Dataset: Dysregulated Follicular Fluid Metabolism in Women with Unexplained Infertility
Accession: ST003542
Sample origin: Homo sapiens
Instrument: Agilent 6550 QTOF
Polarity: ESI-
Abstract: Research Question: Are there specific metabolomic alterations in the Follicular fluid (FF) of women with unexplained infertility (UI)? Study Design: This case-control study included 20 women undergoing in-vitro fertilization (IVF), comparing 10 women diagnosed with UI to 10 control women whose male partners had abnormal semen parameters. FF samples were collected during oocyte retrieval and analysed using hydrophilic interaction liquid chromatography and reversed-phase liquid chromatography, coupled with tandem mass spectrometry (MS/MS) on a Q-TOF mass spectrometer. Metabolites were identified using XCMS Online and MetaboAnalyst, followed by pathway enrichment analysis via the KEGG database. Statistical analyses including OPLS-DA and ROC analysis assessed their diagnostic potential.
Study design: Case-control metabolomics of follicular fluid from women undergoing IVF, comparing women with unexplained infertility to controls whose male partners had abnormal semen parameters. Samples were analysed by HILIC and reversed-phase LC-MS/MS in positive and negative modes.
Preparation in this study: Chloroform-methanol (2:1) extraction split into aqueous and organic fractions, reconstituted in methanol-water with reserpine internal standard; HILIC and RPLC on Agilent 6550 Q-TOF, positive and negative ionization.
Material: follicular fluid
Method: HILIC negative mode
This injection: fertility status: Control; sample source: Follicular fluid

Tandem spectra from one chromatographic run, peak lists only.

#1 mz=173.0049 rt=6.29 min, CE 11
100.9998[4.2] 101.9774[5.7]
102.9827[10.4] 107.9963[6.3]
111.0055[100.0] 111.0422[3.1]
112.0055[18.9] 115.0181[13.4]
119.0139[45.3] 120.0219[8.1]
129.0318[6.2] 130.0860[4.0]
132.9933[6.2] 136.9325[9.4]
138.8549[5.8] 143.0098[11.5]
145.0215[5.1] 154.9928[3.9]
155.9957[9.0]

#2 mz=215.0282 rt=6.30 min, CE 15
114.9803[8.9] 128.0373[14.2]
129.0327[100.0] 129.0595[3.4]
130.0354[10.2] 141.0092[9.7]
144.0059[7.3] 145.0566[3.9]
155.0661[6.2] 166.8637[19.3]
174.0128[6.0] 195.9939[6.2]
199.0881[11.1] 199.8339[6.4]
215.0265[5.5]

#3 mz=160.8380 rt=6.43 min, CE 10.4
118.0251[68.3] 120.0345[22.4]
160.8390[100.0]

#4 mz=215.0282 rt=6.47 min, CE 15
107.0066[59.9] 129.0832[92.2]
153.0522[98.4] 154.0748[30.2]
156.0312[39.1] 156.0738[99.5]
156.1085[10.5] 160.0793[77.8]
172.9782[87.5] 180.0224[100.0]
190.0483[33.7] 196.0085[63.9]
198.0800[45.3] 199.8340[99.7]

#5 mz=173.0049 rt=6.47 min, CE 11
101.0060[7.0] 102.9813[12.8]
104.9919[6.4] 109.0622[9.3]
111.0057[100.0] 112.0080[18.4]
113.0556[10.6] 114.0228[4.0]
118.9977[19.7] 119.0106[23.5]
132.9963[4.5] 133.0429[5.8]
136.8505[4.8] 145.0263[8.9]
154.9965[18.4] 155.9986[6.8]

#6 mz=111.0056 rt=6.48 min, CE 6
110.9906[16.3] 111.0053[100.0]

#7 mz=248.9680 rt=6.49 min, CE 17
101.0532[0.8] 108.0179[4.3]
120.0197[1.7] 129.8479[3.3]
134.0423[1.4] 137.9838[2.0]
147.0050[2.9] 161.0017[1.8]
162.8981[1.7] 165.0247[1.1]
166.9883[2.0] 175.0396[2.2]
180.8454[0.9] 183.1377[1.5]
202.9945[1.3] 208.0180[1.4]
218.9927[0.6] 222.9998[1.7]
228.9736[3.8] 248.9670[100.0]

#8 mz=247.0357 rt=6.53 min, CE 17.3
104.0298[23.0] 111.0067[61.7]
112.0828[42.2] 134.0434[41.8]
145.0063[35.4] 145.0269[27.9]
160.0077[43.8] 161.0191[33.1]
162.9913[55.8] 174.8462[46.1]
175.0353[100.0] 178.8553[84.7]
178.9866[26.5] 182.9869[31.8]
186.0281[49.3] 198.9636[28.9]
205.0033[42.1] 209.0044[85.2]
219.0528[31.7] 226.9950[15.7]
247.0385[43.2]

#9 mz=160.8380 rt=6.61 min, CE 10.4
102.9045[13.4] 118.0246[45.0]
125.9808[3.7] 134.0232[20.7]
135.0045[6.4] 160.8354[100.0]

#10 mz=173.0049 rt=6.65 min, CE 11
100.9646[6.0] 101.0040[38.1]
102.9823[6.3] 111.0057[100.0]
111.0273[5.2] 112.0091[30.4]
112.0791[13.1] 113.0211[5.4]
116.9978[6.7] 119.0121[36.0]
120.0150[12.6] 132.9916[8.2]
133.0295[13.8] 143.0063[9.4]
145.0285[15.5] 154.9935[11.3]
156.9986[16.8] 173.0019[4.7]

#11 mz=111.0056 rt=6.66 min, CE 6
111.0044[100.0]

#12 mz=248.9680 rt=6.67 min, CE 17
119.0443[5.5] 120.0152[4.5]
126.0042[3.4] 162.0148[1.9]
191.9971[4.4] 198.9497[4.8]
203.9402[2.9] 211.0067[2.0]
232.0521[2.0] 248.9673[100.0]

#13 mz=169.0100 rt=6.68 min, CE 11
110.9903[25.8] 111.0053[34.5]
123.0008[8.9] 125.0201[100.0]
126.0236[29.2] 127.0244[40.2]
132.8628[17.3] 134.8617[87.5]
169.0113[25.5]

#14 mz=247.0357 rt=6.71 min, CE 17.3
113.0212[57.6] 116.0656[30.4]
119.1283[10.7] 133.9144[61.6]
134.0358[26.1] 136.0504[35.9]
138.9698[50.5] 147.0555[28.0]
155.0323[20.3] 161.0589[28.2]
167.9951[31.4] 175.0391[23.1]
176.0407[20.4] 176.8357[24.1]
176.8524[17.5] 177.8564[22.5]
178.0282[39.4] 217.0202[100.0]
219.0003[17.2] 231.0719[44.9]

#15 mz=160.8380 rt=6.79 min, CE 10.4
118.0238[56.5] 141.9976[14.9]
154.9187[7.3] 160.8382[100.0]

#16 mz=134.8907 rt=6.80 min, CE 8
100.9222[15.1] 134.8908[100.0]

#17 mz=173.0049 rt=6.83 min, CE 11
101.0000[19.7] 102.9787[5.0]
103.9844[7.1] 111.0051[100.0]
112.0111[3.5] 113.0121[3.3]
116.9965[5.8] 119.0142[23.2]
127.0107[6.8] 128.0280[5.0]
132.9900[10.4] 133.0026[6.7]
136.9341[10.1] 143.0132[6.9]
145.0273[3.3] 154.9451[4.8]
154.9906[9.6] 156.9364[8.7]
157.0252[6.7] 159.8907[6.8]
173.0052[10.4]

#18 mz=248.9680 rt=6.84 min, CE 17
117.0283[0.9] 117.0685[1.0]
135.0087[1.9] 162.0148[1.7]
172.0398[2.7] 188.9756[2.0]
189.0321[0.9] 192.0063[2.0]
203.0015[2.6] 210.0014[1.6]
234.0372[2.2] 248.9675[100.0]

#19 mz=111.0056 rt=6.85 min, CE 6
111.0053[100.0]

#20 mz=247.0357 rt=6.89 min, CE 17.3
111.0060[25.2] 111.8654[16.3]
115.0176[34.3] 116.9899[85.3]
117.0166[43.1] 119.0068[100.0]
133.0455[23.8] 145.0273[28.6]
160.0485[41.7] 175.0385[75.2]
176.8505[43.6] 192.9608[67.4]
198.9833[72.4] 211.0137[24.5]
216.7981[48.2] 222.0525[25.3]
223.0207[97.7] 228.9612[45.3]
232.0578[93.4] 247.0320[29.7]

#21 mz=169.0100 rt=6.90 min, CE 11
107.0093[18.5] 108.0102[19.6]
111.0053[66.4] 123.0031[18.2]
124.0032[7.8] 124.0156[13.9]
125.0210[100.0] 125.0446[26.2]
125.9974[10.7] 126.0235[21.1]
127.0592[10.1] 132.8578[45.3]
134.8626[71.2] 136.8617[20.2]
136.9291[12.2] 169.0077[43.5]

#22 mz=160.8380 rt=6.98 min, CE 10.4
117.0317[4.1] 118.0229[32.2]
119.0138[7.6] 119.0290[28.5]
119.1016[4.7] 143.8902[12.5]
160.8380[100.0]

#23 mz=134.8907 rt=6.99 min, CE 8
100.9214[9.5] 101.9193[9.5]
108.0173[5.0] 116.9903[6.3]
134.8909[100.0]

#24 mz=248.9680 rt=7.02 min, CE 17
116.9978[1.8] 119.0090[3.5]
121.0195[4.3] 122.8891[1.4]
134.0445[1.8] 146.0189[9.2]
154.9447[3.1] 164.0015[1.5]
176.0408[4.7] 179.9942[3.2]
204.1385[2.1] 248.9672[100.0]

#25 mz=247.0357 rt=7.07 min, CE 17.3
112.0303[75.5] 131.9965[25.2]
134.9621[27.8] 136.0138[35.9]
140.9843[84.8] 141.1330[67.3]
148.0198[64.2] 160.9837[27.0]
162.0162[38.5] 162.8361[32.9]
178.9959[34.2] 204.0452[100.0]
207.0153[80.5] 227.0090[12.5]
231.0825[61.7]

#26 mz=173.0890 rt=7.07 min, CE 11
100.9885[13.1] 101.0030[44.5]
101.0235[16.9] 103.0174[10.6]
104.9991[12.9] 111.0057[86.4]
119.0138[100.0] 131.0495[23.3]
131.0803[80.8] 132.0833[17.8]
132.9920[24.8] 133.0114[16.4]
145.0105[15.5] 145.0299[37.8]
149.0212[12.7] 154.9972[29.3]
155.9442[12.9] 155.9954[12.6]
156.0652[15.4] 157.8856[10.7]
159.0370[8.7] 173.0876[27.4]

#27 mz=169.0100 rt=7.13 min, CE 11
107.0570[5.3] 111.0058[17.7]
120.9903[5.4] 124.0110[8.8]
124.8648[4.6] 125.0207[100.0]
126.0247[20.4] 131.0758[7.6]
132.8611[12.9] 134.8609[15.8]
136.8599[10.2] 169.0101[23.7]

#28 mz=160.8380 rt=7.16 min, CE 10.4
118.0281[59.3] 119.0290[8.3]
136.0158[59.3] 144.8596[10.9]
160.8388[100.0]

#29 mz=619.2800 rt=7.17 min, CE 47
101.0218[4.4] 119.0151[7.9]
127.0735[4.9] 142.0823[5.6]
152.9924[100.0] 163.1300[5.0]
178.0933[4.8] 178.9957[6.3]
186.9935[4.7] 231.1992[7.4]
240.9623[10.1] 241.0057[62.9]
242.0101[8.1] 259.0184[5.8]
259.2357[10.1] 294.9739[5.3]
303.2041[14.1] 303.2280[65.2]
304.2320[20.3] 305.2402[14.6]
315.0445[11.5] 455.9650[6.8]

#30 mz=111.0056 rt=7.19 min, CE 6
111.0065[100.0]

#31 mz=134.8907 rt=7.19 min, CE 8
100.9224[26.2] 100.9605[4.1]
126.1577[5.8] 134.8905[100.0]

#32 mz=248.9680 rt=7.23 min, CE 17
111.0375[4.6] 134.0364[3.1]
135.0248[1.4] 145.9860[5.7]
159.0238[2.6] 177.0199[1.8]
177.8424[3.1] 186.9756[1.3]
206.0839[2.8] 222.0058[0.9]
248.9675[100.0]

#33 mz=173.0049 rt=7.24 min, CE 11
100.9991[18.1] 103.0181[20.6]
104.0201[7.1] 108.9863[9.1]
111.0045[100.0] 112.0091[14.7]
113.0026[12.1] 119.0134[64.5]
120.0178[7.3] 131.0768[16.0]
132.0666[12.9] 132.9881[13.0]
133.9950[8.3] 136.9332[28.0]
145.0316[9.2] 154.9414[8.6]
154.9863[20.8] 156.0259[6.5]
156.9467[8.1] 157.0278[9.1]
159.0282[8.7] 173.0036[15.3]

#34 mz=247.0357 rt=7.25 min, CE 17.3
118.9881[73.7] 127.1717[19.5]
131.0848[22.1] 140.9925[49.6]
147.0133[100.0] 148.0025[19.8]
155.9869[44.2] 174.8598[66.8]
175.9624[32.8] 200.0457[65.5]
210.9751[23.6] 226.9426[29.9]
231.0454[26.1] 231.0666[46.5]

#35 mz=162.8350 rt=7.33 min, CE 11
114.9953[7.1] 119.0100[3.5]
144.9895[4.3] 147.8885[10.2]
162.8352[100.0]

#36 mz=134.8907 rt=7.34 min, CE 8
100.9196[10.8] 101.9214[6.7]
108.0536[3.2] 120.0417[6.1]
134.8901[100.0]

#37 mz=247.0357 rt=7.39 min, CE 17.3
108.0200[49.9] 112.9989[53.6]
119.0176[78.0] 123.9761[45.1]
152.9919[34.0] 154.0056[98.9]
161.9989[41.0] 175.0359[79.2]
177.0115[100.0] 186.0709[70.8]
203.0229[11.6] 219.8167[26.3]

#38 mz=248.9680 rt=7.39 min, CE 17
133.9870[0.5] 162.0148[3.0]
177.8517[1.4] 178.9633[1.2]
178.9790[0.7] 189.7709[5.3]
207.0727[2.9] 231.0061[1.5]
232.0734[2.1] 232.0946[1.4]
244.9786[0.9] 248.9679[100.0]

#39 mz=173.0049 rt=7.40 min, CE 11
101.0027[43.1] 103.0178[15.3]
104.9756[7.1] 105.0240[9.3]
111.0045[100.0] 112.0071[20.5]
114.0116[7.7] 114.0526[9.3]
119.0135[43.6] 120.0154[23.9]
126.9869[8.1] 127.9965[17.0]
129.0356[7.8] 131.0811[29.5]
131.9873[4.8] 132.0794[10.3]
132.9856[9.5] 133.0294[4.9]
136.9339[29.2] 138.9275[13.6]
143.0105[17.9] 156.9406[5.6]

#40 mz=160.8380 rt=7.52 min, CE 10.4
116.9836[7.7] 117.9278[7.2]
118.0281[50.9] 118.0384[24.0]
118.9721[2.8] 160.8362[100.0]

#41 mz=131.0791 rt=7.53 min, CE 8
107.0319[30.6] 115.0027[33.3]
115.9947[21.4] 131.0765[100.0]

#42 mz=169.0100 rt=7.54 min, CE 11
111.0024[54.9] 124.0165[26.5]
125.0192[61.7] 126.0243[16.2]
126.0394[6.1] 134.8599[100.0]
136.8548[19.5] 136.9375[20.0]
138.9213[10.0] 151.9860[9.4]
157.0496[6.1] 169.0074[32.9]

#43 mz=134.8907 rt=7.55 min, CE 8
100.9220[27.0] 101.9258[49.9]
108.0173[15.7] 108.0354[20.3]
134.8898[100.0]

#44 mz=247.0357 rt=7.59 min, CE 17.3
101.0165[46.6] 113.0322[45.8]
119.0106[68.1] 119.0375[30.1]
132.9856[35.3] 136.9372[28.5]
140.0268[52.0] 148.0116[13.1]
150.9230[24.2] 154.9404[42.4]
155.9867[100.0] 172.9438[63.5]
176.8547[41.0] 177.0494[37.7]
201.0269[26.1] 205.0091[38.4]
205.0357[6.8] 214.9643[48.6]

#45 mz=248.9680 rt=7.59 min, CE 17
126.0003[2.8] 130.8299[2.7]
145.0027[2.2] 159.0238[2.2]
162.0244[1.8] 164.0064[1.9]
166.8502[1.7] 177.8610[2.9]
178.0468[1.1] 178.9772[1.6]
186.9890[1.6] 188.9986[1.2]
205.0006[3.1] 232.0628[1.5]
232.9994[3.5] 248.9665[100.0]

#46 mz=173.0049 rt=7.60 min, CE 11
101.0026[21.0] 102.9824[12.1]
103.0216[12.1] 110.9912[21.7]
111.0053[100.0] 112.0084[15.8]
113.0100[8.2] 116.9949[10.4]
119.0135[50.7] 131.0576[7.3]
131.0786[82.5] 131.9834[6.2]
132.0793[6.5] 132.9933[9.6]
133.0297[7.8] 135.0158[12.3]
136.9218[5.5] 136.9337[15.3]
145.0273[14.2] 154.9369[9.1]
157.0048[8.9] 157.0246[8.5]

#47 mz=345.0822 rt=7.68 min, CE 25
118.0245[17.0] 118.9945[16.7]
119.0116[69.9] 121.0165[12.1]
135.0236[13.4] 166.0244[14.9]
188.9842[12.7] 200.0358[14.3]
209.0439[11.4] 216.0235[12.8]
237.0389[16.5] 238.0040[12.3]
238.0433[20.1] 245.0744[25.8]
246.0936[12.7] 253.0322[40.3]
276.9758[11.5] 291.0995[13.4]
305.9776[12.5] 306.9946[14.9]
341.6732[24.0] 345.0811[100.0]

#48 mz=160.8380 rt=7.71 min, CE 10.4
101.0216[20.2] 102.9893[18.9]
117.0320[8.5] 118.0278[9.8]
119.0112[58.0] 120.0417[5.0]
135.0170[36.2] 135.0488[2.8]
160.8362[100.0]

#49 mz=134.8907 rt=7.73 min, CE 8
100.9220[12.8] 101.9179[5.9]
101.9249[3.6] 108.0283[8.1]
109.0338[6.9] 134.8913[100.0]

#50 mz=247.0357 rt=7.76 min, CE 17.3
112.8588[57.0] 119.0138[45.4]
123.9178[23.8] 145.0231[42.7]
178.0375[47.9] 179.0424[100.0]
192.9593[69.4] 203.0002[33.5]

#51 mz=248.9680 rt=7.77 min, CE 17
101.0112[1.1] 109.0262[4.1]
118.0275[2.3] 125.0642[2.3]
133.0415[0.8] 134.0395[5.2]
153.0092[2.9] 162.0414[1.4]
162.0815[0.9] 162.9871[2.6]
176.8594[1.0] 178.9997[1.4]
188.9716[2.0] 189.9813[2.3]
194.0554[6.0] 212.9673[2.0]
224.1015[1.1] 230.9580[3.5]
248.9662[100.0]

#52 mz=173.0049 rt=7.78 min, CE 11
100.9890[10.7] 101.0027[59.5]
110.9760[10.6] 111.0052[57.6]
112.0055[7.8] 112.0356[8.0]
117.0015[12.7] 119.0124[100.0]
128.9804[9.4] 131.0798[25.4]
132.9924[23.4] 136.8517[27.1]
136.9142[21.0] 136.9337[68.8]
138.8549[14.7] 143.0107[35.9]
145.0249[30.4] 154.9361[9.9]
154.9885[26.7] 156.9990[6.6]
160.0183[6.5] 161.0544[18.2]

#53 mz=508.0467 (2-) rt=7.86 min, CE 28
134.0206[8.0] 216.5355[9.1]
253.0616[5.8] 263.0975[6.1]
355.0016[6.3] 361.0682[5.8]
371.6888[6.3] 406.5557[6.2]
407.0764[7.6] 418.2574[6.3]
419.9756[6.2] 420.0608[18.2]
420.5669[10.7] 421.0515[9.0]
797.1404[6.8] 811.1342[9.9]
812.1398[9.5] 839.1245[8.2]
840.1354[100.0] 841.1418[56.9]
842.1419[26.5] 843.1509[7.3]

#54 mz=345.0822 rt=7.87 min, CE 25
101.0572[15.3] 110.0060[11.9]
118.0134[18.6] 119.0127[59.3]
132.8488[9.7] 134.0229[10.6]
159.0633[19.8] 224.0334[12.1]
227.0261[14.1] 237.0421[19.9]
245.0931[31.4] 248.9674[14.1]
253.0282[17.7] 254.0427[16.8]
257.0251[12.1] 263.0976[13.4]
276.9814[13.5] 278.9792[14.7]
287.9752[11.1] 291.0996[11.2]
303.1024[9.4] 345.0796[100.0]

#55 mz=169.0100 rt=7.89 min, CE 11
104.9893[12.1] 107.0105[16.2]
108.0141[6.0] 111.0076[19.1]
124.0096[12.1] 124.9784[9.9]
125.0187[100.0] 126.0240[30.2]
127.0207[11.3] 132.8627[23.9]
134.8432[9.8] 134.8597[23.7]
154.9448[9.0] 154.9937[7.0]
169.0079[23.5]

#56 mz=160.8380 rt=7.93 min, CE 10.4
118.0253[100.0] 133.9852[13.5]
143.8764[27.1] 145.8876[54.0]
160.8359[69.9]

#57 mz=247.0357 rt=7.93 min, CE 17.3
111.0750[52.3] 112.8509[27.7]
116.0206[37.5] 119.9501[66.8]
141.8745[52.6] 155.9565[20.9]
162.0251[65.5] 174.0227[22.0]
174.8881[40.1] 175.0166[7.8]
175.0444[52.4] 176.9242[100.0]
178.8329[55.6] 184.9933[49.6]
193.0747[45.4] 205.1010[34.2]
229.0544[17.0]

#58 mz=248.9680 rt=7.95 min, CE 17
114.0451[1.7] 130.8794[1.3]
130.9452[1.5] 134.0379[4.0]
142.9914[3.2] 163.0446[3.0]
164.9960[2.1] 174.8555[2.1]
175.0389[1.9] 187.9899[1.5]
197.9527[0.7] 212.9686[1.5]
230.9184[0.7] 248.9669[100.0]

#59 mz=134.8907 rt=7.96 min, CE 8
100.1306[3.5] 100.9220[11.3]
101.9009[7.2] 118.8885[7.9]
134.8918[100.0]

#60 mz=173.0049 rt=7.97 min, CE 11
101.0031[32.4] 101.0234[6.5]
101.9987[6.6] 111.0055[100.0]
112.0128[6.9] 113.0211[6.2]
116.9981[6.6] 118.0132[9.5]
119.0123[37.9] 120.0188[6.4]
130.9609[23.8] 132.0696[12.2]
133.0280[6.4] 136.8604[6.9]
136.9331[8.5] 137.9342[7.6]
138.9252[9.9] 143.0091[6.6]
145.0291[19.1] 154.9447[12.9]
154.9906[10.8] 156.9371[14.4]
